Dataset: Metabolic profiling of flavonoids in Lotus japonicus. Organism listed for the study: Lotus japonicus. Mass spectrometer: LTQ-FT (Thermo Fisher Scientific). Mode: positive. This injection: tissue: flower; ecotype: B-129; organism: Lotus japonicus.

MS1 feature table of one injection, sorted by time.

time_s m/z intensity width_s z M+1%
1673 398.2021 2.0e4 8 - -
1674 266.2324 2.4e4 6 - -
1674 271.1876 1.6e4 4 - -
1675 527.2808 2.0e4 11 - -
1675 611.2316 4.8e4 4 - -
1675 561.8396 6.8e4 172 - -
1675 414.6859 2.4e4 8 - -
1675 550.8479 2.1e4 12 - -
1675 562.3336 1.8e4 31 - -
1676 549.2628 7.6e4 10 1 29
1677 286.1259 6.4e4 8 1 14
1677 546.2543 2.5e4 8 2 57
1683 260.1127 2.8e4 16 - -
1683 389.2168 2.6e4 23 - -
1684 249.2059 3.2e4 13 - -
1686 378.0349 6.9e4 9 - -
1686 376.0379 5.9e4 34 - -
1686 816.9844 4.6e4 44 - -
1686 550.8480 2.1e4 9 - -
1686 1140.6125 5.3e4 3 - -
1687 277.1393 1.8e4 7 - -
1687 380.0303 6.0e4 3 - -
1687 377.0399 3.4e4 4 - -
1690 266.2324 3.0e4 10 - -
1690 260.1126 2.7e4 6 - -
1690 866.3332 2.2e4 9 - -
1690 562.8431 1.7e4 78 - -
1691 277.1392 1.7e4 7 - -
1692 814.9873 3.9e4 46 - -
1692 260.1126 2.8e4 4 - -
1693 812.9900 2.0e4 46 1 33
1693 562.3336 1.9e4 56 2 41
1694 279.1566 3.4e4 2 - -
1694 420.1797 2.7e4 10 - -
1694 332.1689 1.9e4 3 - -
1694 902.2554 3.4e4 7 1 55
1695 611.2881 2.1e4 11 - -
1695 757.2182 4.6e4 8 1 43
1695 924.2375 3.0e4 7 1 50
1696 282.0964 4.8e4 3 - -
1696 377.0414 3.8e4 3 - -
1696 376.0379 6.6e4 13 - -
1696 249.2059 3.4e4 19 - -
1696 260.1126 2.7e4 3 - -
1696 406.2070 2.1e4 8 - -
1697 378.0349 6.2e4 8 - -
1697 549.2629 3.6e4 9 - -
1699 286.1259 3.7e4 4 - -
1702 641.1708 2.5e4 9 1 43
1703 378.0349 5.8e4 8 - -
1704 260.1127 3.0e4 9 - -
1704 420.1796 2.1e4 6 - -
1704 1141.6563 3.1e4 23 - -
1706 271.1877 2.3e4 7 - -
1706 1127.6881 1.9e4 9 - -
1707 266.2324 2.9e4 8 - -
1708 249.2058 3.3e4 5 - -
1709 305.5795 4.9e4 7 2 38
1711 634.1303 1.7e4 3 - -
1711 633.1424 9.7e4 10 - -
1711 1243.2952 8.6e4 7 1 47
1711 1221.3124 3.9e4 7 1 52
1712 420.1802 5.1e4 8 - -
1712 449.1068 3.0e4 3 - -
1712 260.1126 2.8e4 7 - -
1713 374.5574 2.1e4 55 - -
1713 845.2340 4.0e4 10 1 40
1713 634.1457 3.2e4 10 - -
1713 249.2058 3.0e4 4 - -
1714 787.2288 3.3e4 8 1 37
1716 277.1393 1.7e4 5 - -
1716 380.0328 5.9e4 3 - -
1717 266.2324 2.8e4 8 - -
1718 249.2058 3.4e4 5 - -
1718 1125.6347 1.1e5 3 - -
1719 376.0379 6.6e4 14 - -
1719 563.3460 1.7e4 4 - -
1721 805.1639 2.3e4 7 1 48
1721 288.1440 2.0e4 11 - -
1722 534.0455 3.9e4 7 - -
1722 804.1556 2.8e4 5 - -
1722 241.0704 2.6e4 4 - -
1722 771.3048 2.0e4 22 - -
1722 607.2652 6.2e4 5 - -
1722 249.2059 3.4e4 6 - -
1722 252.4048 2.9e4 5 - -
1722 1050.1913 1.9e4 5 - -
1723 540.6104 2.2e4 4 - -
1723 378.0350 8.8e4 18 1 17
1723 1051.2006 4.5e4 18 - -
1723 550.8486 2.7e4 56 - -
1723 252.7429 2.4e4 4 - -
1723 263.0524 2.2e4 6 - -
1723 277.1392 2.2e4 6 - -
1723 235.1803 2.1e4 5 - -
1723 515.1310 2.0e4 7 - -
1724 818.1330 3.8e4 4 - -
1724 638.1498 8.0e4 10 2 64
1724 279.1577 6.2e4 4 - -
1724 770.3011 4.4e4 37 - -
1724 789.1907 3.0e4 8 - -
1724 1059.1955 2.9e4 11 1 69
1724 380.0757 2.5e4 11 - -
1724 500.1075 2.5e4 6 - -
1724 1189.0219 2.1e4 21 - -
1724 559.3622 1.9e4 15 2 67
1724 896.2235 1.8e4 7 - -
1725 380.5805 5.0e4 3 - -
1725 1154.2976 1.1e5 5 2 94
1725 795.1744 6.8e4 27 1 35
1725 1275.2928 4.9e4 4 1 61
1725 389.6003 4.6e4 8 - -
1725 266.2324 4.3e4 6 - -
1725 999.2080 2.7e4 5 - -
1725 389.5969 2.0e4 6 - -
1725 518.1184 1.9e4 6 - -
1726 498.1607 1.8e4 8 - -
1727 252.4055 1.0e5 9 - -
1727 781.2062 3.8e4 28 - -
1727 434.1164 3.0e4 9 - -
1727 252.7392 2.2e4 7 - -
1727 761.2296 1.7e4 6 - -
1728 279.0266 5.9e4 4 - -
1728 784.1753 3.6e4 4 - -
1728 775.1163 3.2e4 3 1 33
1728 1052.2042 2.3e4 16 - -
1728 503.1158 2.3e4 13 - -
1728 378.6184 1.8e4 7 - -
1729 252.7423 3.0e4 4 - -
1730 535.0534 2.9e4 7 - -
1730 495.2436 2.1e4 7 - -
1731 867.1876 2.4e4 9 - -
1732 249.2059 3.7e4 8 - -
1733 260.1127 3.0e4 5 - -
1733 266.2325 2.8e4 6 - -
1733 406.2072 1.6e4 6 - -
1733 609.2701 1.2e5 3 - -
1733 1125.6375 7.1e4 3 - -
1734 250.2111 3.4e4 3 - -
1734 641.1712 3.7e4 8 - -
1734 1188.5198 1.7e4 8 - -
1735 404.2279 1.9e4 13 - -
1736 781.1791 3.2e4 3 - -
1736 235.1803 2.1e4 5 - -
1736 757.2665 2.0e4 11 - -
1737 378.0351 6.8e4 19 - -
1738 784.1786 2.8e4 8 2 87
1738 260.1126 2.8e4 5 - -
1739 379.1089 1.2e5 17 2 44
1739 777.1958 4.7e4 14 - -
1739 919.2715 4.6e4 8 1 42
1739 252.7396 3.7e4 12 - -
1739 818.9824 3.3e4 14 1 43
1739 812.9905 2.9e4 14 - -
1739 1101.6550 2.8e4 6 - -
1739 756.7175 1.7e4 10 - -
1740 1154.2979 6.6e4 11 2 97
1740 266.2324 3.2e4 5 - -
1740 1081.3247 2.3e4 10 1 61
1740 609.2683 1.7e4 8 - -
1742 814.9876 6.4e4 13 1 29
1742 596.1692 5.6e4 10 - -
1742 1155.3012 4.0e4 11 - -
1742 374.1446 3.2e4 10 - -
1742 389.6004 2.8e4 7 - -
1742 1155.8026 2.4e4 11 - -
1743 776.6938 8.7e4 13 - -
1743 1102.6591 1.7e4 7 - -
1744 973.3089 4.7e4 10 1 52
1744 249.2059 3.7e4 10 - -
1744 1365.4917 2.4e4 15 1 74
1744 380.0321 2.1e4 8 - -
1744 540.6094 2.4e4 3 - -
1745 811.1346 5.2e4 3 - -
1745 1119.6841 2.9e4 2 - -
1746 291.0861 4.8e4 4 - -
1747 389.6002 3.2e4 3 - -
1747 610.2741 6.9e4 4 - -
1747 1101.6551 1.9e4 4 - -
1748 249.2058 4.1e4 4 - -
1749 784.3162 3.5e4 36 - -
1749 266.2323 3.3e4 9 - -
1751 570.3244 2.2e4 3 - -
1751 556.2387 5.6e4 8 1 27
1752 561.1945 2.6e4 8 - -
1752 521.2016 4.0e4 9 1 42
1752 1101.6551 2.2e4 6 - -
1752 550.8484 2.0e4 16 - -
1753 249.2059 3.6e4 5 - -
1756 573.2289 4.1e4 12 - -
1756 765.1845 3.1e4 10 - -
1756 266.2324 2.8e4 5 - -
1756 420.1796 5.6e4 15 - -
1757 773.2128 2.5e4 9 1 38
1757 908.2215 1.1e5 4 - -
1758 277.1392 1.8e4 7 - -
1758 277.1346 5.7e4 3 - -
1759 340.1601 2.1e4 8 - -
1760 271.1877 2.1e4 4 - -
1760 379.0379 3.9e4 3 - -
